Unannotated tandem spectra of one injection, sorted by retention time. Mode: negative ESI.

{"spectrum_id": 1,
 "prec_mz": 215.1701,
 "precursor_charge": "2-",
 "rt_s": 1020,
 "mz": [60.5899, 61.6651, 67.3540, 72.5192, 99.9249, 116.9950, 122.8933, 124.2956, 125.8724, 126.8809, 128.9953, 153.1278, 157.8625, 159.0427, 166.9921, 170.8705, 182.8590, 194.9878, 195.0064, 197.1193, 219.0871, 219.1133],
 "abundance": [4, 3, 3, 3, 3, 5, 4, 3, 100, 7, 7, 6, 28, 8, 17, 4, 31, 27, 7, 6, 7, 7]}

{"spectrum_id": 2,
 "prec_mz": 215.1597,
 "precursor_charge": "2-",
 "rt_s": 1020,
 "mz": [57.6660, 60.9511, 61.9874, 99.9251, 116.9944, 122.8933, 125.8724, 126.8805, 128.9949, 153.1283, 157.8624, 159.0419, 166.9923, 170.8697, 174.1770, 182.8583, 190.0193, 194.9873, 195.0064, 197.1181, 219.0805, 219.1135],
 "abundance": [3, 4, 4, 5, 4, 4, 100, 7, 10, 5, 24, 8, 20, 4, 4, 28, 3, 34, 7, 5, 5, 4]}

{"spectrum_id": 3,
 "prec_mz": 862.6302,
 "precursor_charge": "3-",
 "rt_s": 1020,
 "mz": [301.7081, 435.0192, 676.9822, 701.8517, 2054.9192],
 "abundance": [100, 54, 56, 77, 62]}

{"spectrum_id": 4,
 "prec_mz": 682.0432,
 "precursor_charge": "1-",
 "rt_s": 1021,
 "mz": [92.9952, 125.0141, 143.0109, 143.1727, 213.0142, 219.0924, 229.0105, 239.0116, 255.0602, 453.0338, 478.8516, 650.0511, 682.0428],
 "abundance": [3, 4, 24, 4, 38, 15, 7, 6, 4, 100, 4, 10, 46]}

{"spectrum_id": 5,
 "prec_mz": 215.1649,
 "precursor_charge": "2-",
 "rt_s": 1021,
 "mz": [60.5934, 108.0852, 116.9819, 116.9948, 122.8936, 125.8724, 126.8805, 128.9948, 153.1270, 157.8627, 159.0419, 164.9957, 166.9923, 170.8707, 171.1008, 174.9996, 182.8597, 194.9870, 195.0066, 197.1188, 218.9746],
 "abundance": [5, 3, 3, 4, 4, 100, 9, 8, 5, 33, 5, 3, 14, 4, 4, 3, 28, 33, 9, 3, 15]}

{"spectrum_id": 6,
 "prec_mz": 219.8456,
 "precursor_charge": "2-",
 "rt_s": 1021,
 "mz": [60.9429, 60.9460, 129.8662, 143.8981, 158.8857, 159.8937, 160.8417, 160.8914, 161.8565, 184.8768, 187.8894, 201.8351, 201.8801, 202.8879, 219.8455],
 "abundance": [1, 1, 2, 2, 1, 2, 20, 1, 1, 1, 1, 2, 1, 1, 100]}

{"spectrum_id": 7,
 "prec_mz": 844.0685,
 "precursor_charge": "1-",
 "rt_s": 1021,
 "mz": [60.9419, 60.9450, 105.9378, 198.8374, 215.8368, 317.2072, 481.0262, 701.5600, 701.6918],
 "abundance": [100, 48, 39, 40, 49, 43, 45, 86, 56]}

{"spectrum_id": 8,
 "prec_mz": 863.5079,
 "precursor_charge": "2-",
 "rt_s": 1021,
 "mz": [60.9409, 73.2990, 91.1004, 140.4076, 213.0146, 301.7100, 370.9395, 701.6223, 701.7449, 808.6026],
 "abundance": [100, 42, 45, 50, 82, 75, 57, 100, 51, 54]}

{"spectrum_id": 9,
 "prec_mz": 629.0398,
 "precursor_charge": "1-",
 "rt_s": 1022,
 "mz": [120.0362, 156.8320, 171.1240, 218.9985, 347.0121, 501.0171, 609.0300, 629.0391],
 "abundance": [1, 1, 1, 7, 2, 2, 3, 100]}

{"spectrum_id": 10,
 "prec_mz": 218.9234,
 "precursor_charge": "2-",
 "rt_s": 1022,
 "mz": [60.5906, 61.9875, 75.0805, 101.4213, 110.6942, 129.8662, 132.9901, 140.9944, 142.8981, 143.8990, 152.9953, 158.8929, 160.8418, 170.9872, 174.9898, 175.0373, 178.9930, 190.9921, 198.9818, 198.9994, 201.8347, 201.8805],
 "abundance": [14, 14, 8, 7, 7, 14, 11, 6, 8, 8, 7, 9, 100, 27, 62, 16, 31, 14, 42, 38, 18, 7]}

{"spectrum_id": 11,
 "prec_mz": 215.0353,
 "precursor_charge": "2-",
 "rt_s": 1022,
 "mz": [60.5919, 78.9171, 116.9951, 125.8724, 128.9951, 149.0015, 153.1276, 157.8623, 159.0427, 159.9852, 164.9958, 166.9924, 167.0080, 169.1591, 171.1023, 175.0005, 182.8590, 183.5794, 194.9879, 195.0066, 197.1190, 219.0915],
 "abundance": [5, 3, 7, 100, 9, 6, 9, 28, 9, 3, 6, 25, 4, 4, 5, 6, 47, 4, 44, 10, 4, 13]}

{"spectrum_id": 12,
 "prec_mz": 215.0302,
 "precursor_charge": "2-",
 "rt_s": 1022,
 "mz": [50.4361, 51.1179, 53.0611, 57.2417, 60.5802, 78.7659, 122.8934, 125.8724, 126.8803, 128.9952, 153.1285, 157.8623, 159.0423, 166.9919, 169.3944, 182.8597, 194.9875, 195.0069, 197.1187, 215.0324, 219.4708, 219.4966],
 "abundance": [4, 4, 5, 4, 6, 4, 7, 100, 9, 10, 9, 26, 11, 20, 4, 44, 52, 11, 8, 7, 15, 10]}

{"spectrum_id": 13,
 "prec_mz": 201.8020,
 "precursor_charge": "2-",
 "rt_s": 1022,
 "mz": [141.8676, 158.8926, 159.8933, 164.8357, 166.8327, 201.8019, 219.8449],
 "abundance": [2, 1, 31, 100, 32, 86, 2]}

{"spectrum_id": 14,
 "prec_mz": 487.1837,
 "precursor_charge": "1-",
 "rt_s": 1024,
 "mz": [53.0574, 59.9140, 73.0398, 85.0394, 173.0578, 218.2369, 259.0782, 259.1068, 301.1163, 399.9302, 487.1837],
 "abundance": [4, 4, 71, 5, 9, 5, 8, 100, 5, 4, 59]}

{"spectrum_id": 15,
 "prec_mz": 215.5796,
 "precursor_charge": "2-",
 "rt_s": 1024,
 "mz": [53.0782, 116.9943, 120.0862, 122.8934, 125.8725, 126.8802, 127.8697, 128.9953, 143.3459, 153.1281, 157.8628, 159.0430, 164.9941, 166.9923, 170.8697, 182.8588, 194.9870, 195.0059, 197.1178, 219.0721, 219.0975, 231.9045],
 "abundance": [2, 2, 2, 2, 100, 10, 4, 4, 2, 3, 32, 3, 2, 10, 3, 10, 15, 5, 4, 4, 8, 2]}

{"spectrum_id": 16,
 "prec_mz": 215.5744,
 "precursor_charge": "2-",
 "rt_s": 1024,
 "mz": [55.0960, 60.7838, 60.7872, 62.5125, 96.4983, 116.9950, 122.8939, 125.8724, 126.8802, 127.8702, 128.3442, 128.9952, 153.1285, 157.8626, 159.0417, 166.9927, 170.8705, 182.8603, 194.1276, 194.9875, 195.0047, 197.1170],
 "abundance": [2, 4, 4, 2, 2, 4, 2, 100, 7, 2, 2, 4, 4, 32, 5, 7, 4, 11, 3, 19, 3, 2]}

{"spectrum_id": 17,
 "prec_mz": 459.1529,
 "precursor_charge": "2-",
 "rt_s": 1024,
 "mz": [57.8084, 60.4787, 60.6409, 60.7845, 101.3970, 215.7378, 215.7647, 245.0910, 388.1652, 399.0047, 438.9946, 459.1505],
 "abundance": [2, 2, 3, 5, 2, 18, 8, 100, 2, 3, 4, 29]}

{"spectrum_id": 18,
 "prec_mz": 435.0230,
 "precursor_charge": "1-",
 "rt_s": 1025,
 "mz": [60.9452, 301.7093, 327.0063, 347.0140, 374.9906, 395.0013, 415.0255, 435.0231],
 "abundance": [1, 1, 2, 2, 1, 1, 2, 100]}

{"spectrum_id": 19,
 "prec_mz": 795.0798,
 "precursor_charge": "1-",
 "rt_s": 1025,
 "mz": [61.8879, 66.9387, 115.8669, 127.8937, 131.8598, 191.9528, 219.0651, 436.9617, 520.1442, 732.6298, 795.0745],
 "abundance": [27, 29, 24, 28, 27, 27, 100, 30, 31, 32, 95]}

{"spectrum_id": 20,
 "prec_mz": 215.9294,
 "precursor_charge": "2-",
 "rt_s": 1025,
 "mz": [58.4318, 60.9500, 65.1199, 82.5343, 93.6789, 93.8082, 115.4446, 125.8725, 126.8804, 127.8700, 140.8986, 145.0253, 156.3500, 156.8942, 157.8624, 170.8713, 172.9930, 224.8803, 236.0393],
 "abundance": [2, 5, 1, 2, 2, 2, 2, 100, 9, 3, 2, 2, 2, 4, 27, 2, 6, 2, 2]}

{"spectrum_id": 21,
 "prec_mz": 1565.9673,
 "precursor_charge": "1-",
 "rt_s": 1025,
 "mz": [152.5197, 179.6109, 216.5383, 242.9834, 301.7095, 482.6182, 702.0221, 1354.3773, 1405.9642],
 "abundance": [41, 45, 43, 49, 100, 48, 85, 50, 64]}

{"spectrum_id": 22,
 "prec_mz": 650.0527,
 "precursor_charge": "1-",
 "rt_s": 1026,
 "mz": [60.9444, 177.1216, 213.0144, 308.0092, 328.0155, 367.0240, 435.0250, 436.0280, 650.0503],
 "abundance": [8, 3, 18, 3, 4, 3, 12, 8, 100]}

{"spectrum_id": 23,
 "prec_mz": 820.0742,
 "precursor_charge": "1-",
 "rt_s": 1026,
 "mz": [83.1032, 103.8980, 144.1132, 170.0220, 215.2490, 215.2751, 333.8199, 448.3625, 451.4646, 517.9413, 820.0780],
 "abundance": [10, 10, 11, 14, 100, 46, 12, 11, 11, 12, 58]}

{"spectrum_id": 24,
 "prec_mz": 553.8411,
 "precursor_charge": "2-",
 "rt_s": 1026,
 "mz": [50.9835, 60.9442, 60.9473, 64.6163, 79.2079, 92.9537, 118.9429, 128.8404, 158.9391, 162.9336, 187.9415, 202.9304, 265.0089, 280.8689, 381.2006],
 "abundance": [20, 39, 38, 20, 22, 25, 79, 22, 24, 100, 51, 26, 24, 26, 25]}

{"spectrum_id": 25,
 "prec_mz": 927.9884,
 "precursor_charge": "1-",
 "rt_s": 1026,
 "mz": [218.9176, 268.3075, 611.4552, 721.3521, 889.1997, 927.9839],
 "abundance": [100, 22, 22, 23, 26, 43]}

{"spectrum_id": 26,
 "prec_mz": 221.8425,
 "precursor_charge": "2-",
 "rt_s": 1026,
 "mz": [60.5950, 118.8988, 121.0286, 134.8939, 145.8985, 154.9920, 160.8422, 161.8935, 162.8386, 176.8371, 176.9045, 177.9120, 184.8744, 186.8722, 202.8860, 203.8318, 203.8751, 204.8827, 218.8918, 218.9177, 219.8465, 221.8425],
 "abundance": [1, 1, 2, 1, 1, 1, 1, 2, 27, 5, 1, 1, 1, 1, 1, 3, 1, 1, 1, 2, 1, 100]}

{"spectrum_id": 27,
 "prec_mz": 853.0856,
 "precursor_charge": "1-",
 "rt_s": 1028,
 "mz": [60.9401, 60.9437, 213.0138, 535.2441, 702.3528, 853.0847],
 "abundance": [17, 28, 25, 13, 28, 100]}

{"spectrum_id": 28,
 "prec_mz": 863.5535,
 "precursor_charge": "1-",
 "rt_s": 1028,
 "mz": [60.9409, 60.9440, 60.9471, 99.9716, 127.1071, 128.8382, 213.0142, 435.0251, 702.3992],
 "abundance": [81, 95, 57, 47, 46, 53, 97, 62, 100]}

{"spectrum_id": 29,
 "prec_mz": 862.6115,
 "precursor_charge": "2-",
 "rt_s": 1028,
 "mz": [60.9454, 93.4308, 95.3931, 104.8788, 213.0150, 293.4335, 308.6927, 701.9675],
 "abundance": [100, 42, 35, 45, 64, 40, 44, 64]}

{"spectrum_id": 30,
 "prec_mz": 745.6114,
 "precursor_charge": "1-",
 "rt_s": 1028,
 "mz": [60.9443, 281.2505, 348.7244, 396.9431, 518.5177, 717.2951, 718.9229],
 "abundance": [100, 43, 31, 30, 35, 33, 39]}

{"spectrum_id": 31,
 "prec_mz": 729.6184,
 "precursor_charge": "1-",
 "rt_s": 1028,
 "mz": [60.9416, 209.8604, 210.0616, 295.8996, 636.1526, 701.9496],
 "abundance": [100, 41, 39, 40, 36, 67]}

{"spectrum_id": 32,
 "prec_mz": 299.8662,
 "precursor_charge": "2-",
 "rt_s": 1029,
 "mz": [60.8500, 60.8531, 68.9948, 99.9246, 112.9848, 127.8700, 187.9415, 203.8303, 210.8920, 215.3505, 219.8454, 221.8427, 228.9042, 242.9193, 246.8694, 248.8659, 260.8851, 261.8931, 262.8821, 263.8900, 279.9906, 299.8658],
 "abundance": [4, 2, 8, 3, 22, 4, 6, 3, 3, 28, 22, 44, 6, 4, 8, 19, 12, 45, 27, 100, 4, 2]}

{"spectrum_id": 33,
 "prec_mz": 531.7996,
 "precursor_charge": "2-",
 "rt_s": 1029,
 "mz": [60.6507, 111.5255, 134.1657, 149.6537, 172.4302, 180.1926, 199.8508, 211.0051, 217.4836, 217.5099, 228.8541, 257.8567, 281.8039, 340.9416, 343.8031, 401.8083],
 "abundance": [40, 18, 17, 15, 18, 20, 21, 16, 80, 37, 22, 22, 25, 17, 100, 99]}

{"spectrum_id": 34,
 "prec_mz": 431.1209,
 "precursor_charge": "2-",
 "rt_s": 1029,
 "mz": [60.7595, 63.6000, 92.1920, 125.0969, 139.0042, 143.0491, 166.9932, 171.0566, 173.0581, 187.0965, 199.0373, 215.9506, 216.0127, 220.9470, 231.0081, 231.0751, 279.9160, 327.7525, 370.9929, 390.9933, 411.0034, 431.1213],
 "abundance": [9, 4, 5, 5, 4, 5, 4, 7, 41, 5, 67, 47, 5, 4, 6, 100, 5, 5, 10, 15, 25, 16]}

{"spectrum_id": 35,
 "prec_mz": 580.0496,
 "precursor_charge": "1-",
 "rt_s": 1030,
 "mz": [60.9456, 60.9486, 72.9101, 271.2143, 367.0351, 491.0456, 559.0368, 560.0429, 580.0500],
 "abundance": [1, 1, 1, 1, 8, 1, 2, 2, 100]}

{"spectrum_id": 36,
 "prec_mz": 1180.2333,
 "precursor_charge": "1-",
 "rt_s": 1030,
 "mz": [170.0779, 200.8004, 361.1272, 1180.2202],
 "abundance": [36, 37, 44, 100]}

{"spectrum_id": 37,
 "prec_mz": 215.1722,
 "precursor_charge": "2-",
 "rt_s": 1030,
 "mz": [51.8422, 60.9457, 71.5606, 116.9950, 122.8937, 125.8724, 126.8803, 127.8693, 128.9951, 149.0017, 153.1277, 157.8625, 159.0425, 164.0884, 164.9955, 166.9920, 170.8715, 182.8596, 186.9987, 194.9874, 195.0071, 197.1173],
 "abundance": [3, 5, 3, 3, 3, 100, 7, 3, 10, 3, 3, 26, 7, 3, 3, 16, 5, 24, 4, 28, 7, 5]}

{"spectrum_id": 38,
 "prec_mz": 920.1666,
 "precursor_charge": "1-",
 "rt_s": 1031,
 "mz": [237.9337, 253.7259, 499.4256, 537.1879, 702.7793, 786.4235, 920.1637],
 "abundance": [48, 56, 48, 50, 100, 47, 87]}

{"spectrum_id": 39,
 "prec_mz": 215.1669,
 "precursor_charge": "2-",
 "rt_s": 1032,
 "mz": [57.6357, 60.9427, 77.8331, 99.9246, 116.9952, 122.8942, 125.8725, 126.8809, 127.8696, 128.9959, 134.8294, 153.1289, 157.8625, 159.0422, 166.9926, 175.0003, 182.8595, 187.0007, 194.9878, 195.0065, 197.1189, 215.1662],
 "abundance": [3, 5, 3, 3, 4, 3, 100, 7, 3, 8, 3, 5, 28, 5, 16, 3, 28, 4, 25, 5, 3, 5]}

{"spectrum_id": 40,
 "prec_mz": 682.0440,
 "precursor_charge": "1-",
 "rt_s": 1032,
 "mz": [60.9409, 60.9441, 67.8968, 68.9597, 129.9021, 143.0107, 212.9628, 213.0145, 229.0089, 239.0117, 298.8817, 403.0391, 453.0333, 650.0555, 682.0419],
 "abundance": [6, 5, 3, 3, 3, 17, 3, 38, 4, 6, 3, 3, 100, 12, 54]}

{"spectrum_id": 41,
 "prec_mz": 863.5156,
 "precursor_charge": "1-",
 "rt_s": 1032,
 "mz": [60.9444, 152.1459, 213.0135, 701.5843, 831.9722],
 "abundance": [100, 29, 62, 64, 34]}

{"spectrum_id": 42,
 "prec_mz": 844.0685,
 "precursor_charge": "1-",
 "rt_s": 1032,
 "mz": [61.9675, 218.9607, 290.1405, 439.9724, 838.4606],
 "abundance": [28, 100, 29, 33, 29]}

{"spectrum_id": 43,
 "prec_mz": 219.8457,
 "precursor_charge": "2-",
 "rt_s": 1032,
 "mz": [60.5920, 129.8667, 143.8983, 158.8853, 159.8936, 160.8416, 160.8911, 161.8565, 166.8666, 177.9012, 184.8757, 187.8884, 201.8349, 201.8802, 202.8872, 219.8455],
 "abundance": [1, 2, 1, 1, 3, 20, 1, 1, 1, 1, 1, 1, 3, 1, 1, 100]}

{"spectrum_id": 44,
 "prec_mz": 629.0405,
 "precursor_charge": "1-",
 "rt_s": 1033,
 "mz": [70.0567, 129.0100, 218.9965, 520.9376, 609.0344, 629.0396],
 "abundance": [1, 1, 5, 1, 2, 100]}

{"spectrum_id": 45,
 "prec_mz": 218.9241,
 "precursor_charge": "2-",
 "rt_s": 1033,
 "mz": [60.5907, 61.9873, 127.8699, 129.8668, 132.9899, 142.8976, 157.8847, 158.8918, 159.8935, 160.8415, 170.9874, 171.0038, 172.8841, 174.9895, 175.0372, 178.9925, 184.8776, 190.9928, 198.9807, 198.9995, 199.0174, 201.8340],
 "abundance": [9, 11, 7, 16, 10, 10, 9, 16, 11, 100, 23, 6, 6, 46, 10, 26, 6, 14, 28, 23, 7, 11]}

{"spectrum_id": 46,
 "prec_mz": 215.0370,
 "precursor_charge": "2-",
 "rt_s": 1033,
 "mz": [60.5904, 99.9251, 116.9950, 122.8933, 125.8724, 126.8804, 127.8692, 128.9954, 153.1282, 157.8625, 159.0424, 166.9924, 167.0080, 170.8706, 170.9455, 171.1029, 182.8594, 186.9997, 194.9874, 195.0064, 197.1183, 219.0999],
 "abundance": [6, 4, 7, 6, 100, 9, 6, 10, 8, 27, 11, 24, 5, 5, 5, 7, 42, 4, 46, 9, 6, 20]}

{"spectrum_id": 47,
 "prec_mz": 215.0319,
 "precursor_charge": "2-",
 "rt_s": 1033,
 "mz": [54.2775, 62.3544, 73.1114, 78.9177, 91.3930, 106.8847, 125.8725, 126.8800, 128.9950, 153.1281, 157.8624, 159.0421, 166.9921, 171.1023, 182.8599, 194.9870, 195.0064, 197.1185, 219.4651, 219.4911, 234.3222, 239.9335],
 "abundance": [4, 4, 4, 4, 4, 4, 100, 5, 14, 6, 31, 9, 26, 6, 46, 46, 12, 6, 8, 13, 4, 4]}

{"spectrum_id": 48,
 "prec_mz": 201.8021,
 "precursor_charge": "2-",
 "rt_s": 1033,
 "mz": [141.8674, 155.8863, 158.8924, 159.8933, 164.8357, 166.8327, 201.8019, 219.8458],
 "abundance": [3, 1, 2, 38, 100, 31, 86, 2]}

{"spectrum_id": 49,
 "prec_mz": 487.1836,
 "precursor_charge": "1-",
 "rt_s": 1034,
 "mz": [73.0397, 85.0399, 118.9243, 125.9323, 147.8423, 173.0575, 197.1528, 259.1069, 309.9856, 426.9850, 467.0133, 487.1833],
 "abundance": [70, 9, 4, 4, 4, 11, 5, 100, 4, 4, 4, 61]}

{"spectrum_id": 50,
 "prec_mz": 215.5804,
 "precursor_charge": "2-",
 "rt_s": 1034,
 "mz": [59.6419, 60.5902, 61.9873, 68.8272, 116.9942, 125.8724, 126.8804, 128.9949, 147.0053, 153.1283, 157.8626, 159.0424, 166.9930, 170.8705, 171.1394, 182.8591, 189.4243, 194.9870, 195.0061, 195.9921, 197.1181, 219.0849],
 "abundance": [2, 3, 2, 2, 2, 100, 9, 3, 2, 2, 27, 4, 8, 3, 2, 7, 2, 17, 3, 2, 3, 7]}

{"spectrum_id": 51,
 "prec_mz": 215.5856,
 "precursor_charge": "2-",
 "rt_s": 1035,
 "mz": [60.5893, 61.9873, 67.1493, 99.9249, 116.9947, 125.8724, 126.8803, 127.8692, 128.9955, 153.1275, 157.8627, 159.0420, 166.9922, 170.8702, 182.8591, 187.0369, 194.9873, 195.0052, 195.9911, 197.1186, 201.9636, 219.0765],
 "abundance": [2, 2, 2, 2, 2, 100, 6, 3, 3, 2, 26, 3, 7, 4, 6, 2, 12, 3, 2, 3, 2, 7]}

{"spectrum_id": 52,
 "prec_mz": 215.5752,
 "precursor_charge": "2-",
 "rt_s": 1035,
 "mz": [55.6768, 60.5898, 116.9951, 117.6095, 122.8936, 125.8724, 126.8804, 127.8700, 128.9948, 153.1277, 157.8626, 159.0419, 166.9925, 167.0070, 170.8709, 175.0007, 182.8586, 194.9883, 195.0059, 197.1187, 219.0622, 231.9154],
 "abundance": [2, 3, 3, 2, 3, 100, 6, 2, 3, 4, 27, 4, 8, 2, 3, 2, 8, 14, 4, 3, 6, 2]}

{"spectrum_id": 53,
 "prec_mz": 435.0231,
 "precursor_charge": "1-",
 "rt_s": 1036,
 "mz": [60.9445, 307.0006, 327.0056, 347.0121, 354.9880, 374.9950, 395.0038, 415.0215, 435.0234],
 "abundance": [1, 1, 2, 2, 1, 1, 1, 2, 100]}

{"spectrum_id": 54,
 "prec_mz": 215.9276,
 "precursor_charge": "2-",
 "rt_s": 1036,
 "mz": [59.4678, 60.5899, 61.9874, 63.9407, 96.9956, 116.9386, 125.8724, 126.8802, 127.8696, 129.6621, 140.8994, 156.8946, 157.8626, 170.8708, 170.8863, 172.9927, 184.8602, 184.8880, 219.0691, 235.0913],
 "abundance": [2, 3, 3, 2, 1, 2, 100, 8, 3, 1, 2, 4, 24, 4, 2, 5, 2, 2, 7, 2]}

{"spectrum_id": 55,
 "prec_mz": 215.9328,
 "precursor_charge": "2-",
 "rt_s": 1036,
 "mz": [60.9445, 61.9873, 64.1631, 70.2727, 72.8114, 118.9191, 125.8724, 126.8805, 127.8692, 140.8991, 156.8952, 157.8626, 170.8698, 172.9924],
 "abundance": [4, 2, 2, 2, 2, 2, 100, 8, 2, 2, 4, 26, 4, 5]}

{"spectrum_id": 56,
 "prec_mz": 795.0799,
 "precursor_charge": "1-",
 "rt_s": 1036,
 "mz": [60.9396, 60.9427, 128.9548, 165.8156, 248.7572, 701.2053, 701.3234, 795.0798],
 "abundance": [34, 34, 20, 19, 23, 33, 28, 100]}

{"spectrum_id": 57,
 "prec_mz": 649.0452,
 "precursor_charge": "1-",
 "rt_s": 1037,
 "mz": [60.9438, 97.0654, 98.9538, 213.0145, 347.0142, 367.0210, 387.0234, 403.1284, 435.0231, 580.0485, 629.0400, 649.0461],
 "abundance": [2, 1, 1, 3, 2, 2, 1, 1, 21, 3, 3, 100]}

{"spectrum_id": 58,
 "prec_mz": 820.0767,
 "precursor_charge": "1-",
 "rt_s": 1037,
 "mz": [60.7870, 118.6642, 119.1979, 215.7563, 820.0802],
 "abundance": [13, 9, 8, 100, 68]}

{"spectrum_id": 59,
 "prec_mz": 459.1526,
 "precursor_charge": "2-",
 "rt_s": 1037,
 "mz": [56.2561, 60.6211, 66.0266, 100.9590, 130.6506, 160.8416, 163.5780, 215.3221, 218.1390, 218.1648, 222.8488, 245.0908, 245.1189, 261.6758, 267.8464, 272.9394, 459.1511],
 "abundance": [3, 4, 2, 3, 2, 3, 2, 2, 7, 9, 3, 100, 5, 2, 2, 3, 30]}

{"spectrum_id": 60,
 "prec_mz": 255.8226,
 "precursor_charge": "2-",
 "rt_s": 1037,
 "mz": [112.9846, 201.8349, 217.8497, 219.8454, 255.8226],
 "abundance": [2, 2, 2, 100, 2]}

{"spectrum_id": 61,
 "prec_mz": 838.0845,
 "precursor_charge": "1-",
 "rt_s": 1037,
 "mz": [60.9410, 90.8880, 105.9768, 147.1126, 283.2664, 301.7084, 388.3533, 400.8218, 702.0839, 838.0786],
 "abundance": [98, 36, 34, 41, 71, 79, 40, 41, 62, 100]}

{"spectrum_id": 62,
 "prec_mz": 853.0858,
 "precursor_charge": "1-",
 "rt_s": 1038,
 "mz": [60.9392, 60.9429, 64.9549, 101.0885, 213.0135, 425.0416, 701.8220, 781.6661, 853.0882],
 "abundance": [7, 12, 5, 5, 6, 5, 9, 6, 100]}

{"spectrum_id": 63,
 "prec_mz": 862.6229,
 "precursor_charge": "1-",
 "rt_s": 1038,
 "mz": [60.9421, 70.9512, 84.0718, 213.0143, 575.4279, 584.0014, 701.8779],
 "abundance": [100, 32, 31, 70, 27, 31, 47]}

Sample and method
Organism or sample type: Danio rerio
MS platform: Thermo Q Exactive HF-X Orbitrap
Preparation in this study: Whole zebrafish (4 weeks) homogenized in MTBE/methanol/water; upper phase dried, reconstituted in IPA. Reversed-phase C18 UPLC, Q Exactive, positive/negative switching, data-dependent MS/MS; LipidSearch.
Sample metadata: material: muscle; method: reversed phase C18, positive/negative switching, lipidomics; time: 4 weeks; genotype: wild type; chromatography: Reversed phase; ACQUITY UPLC BEH C18 (100 x 2.1mm,1.7um)
Data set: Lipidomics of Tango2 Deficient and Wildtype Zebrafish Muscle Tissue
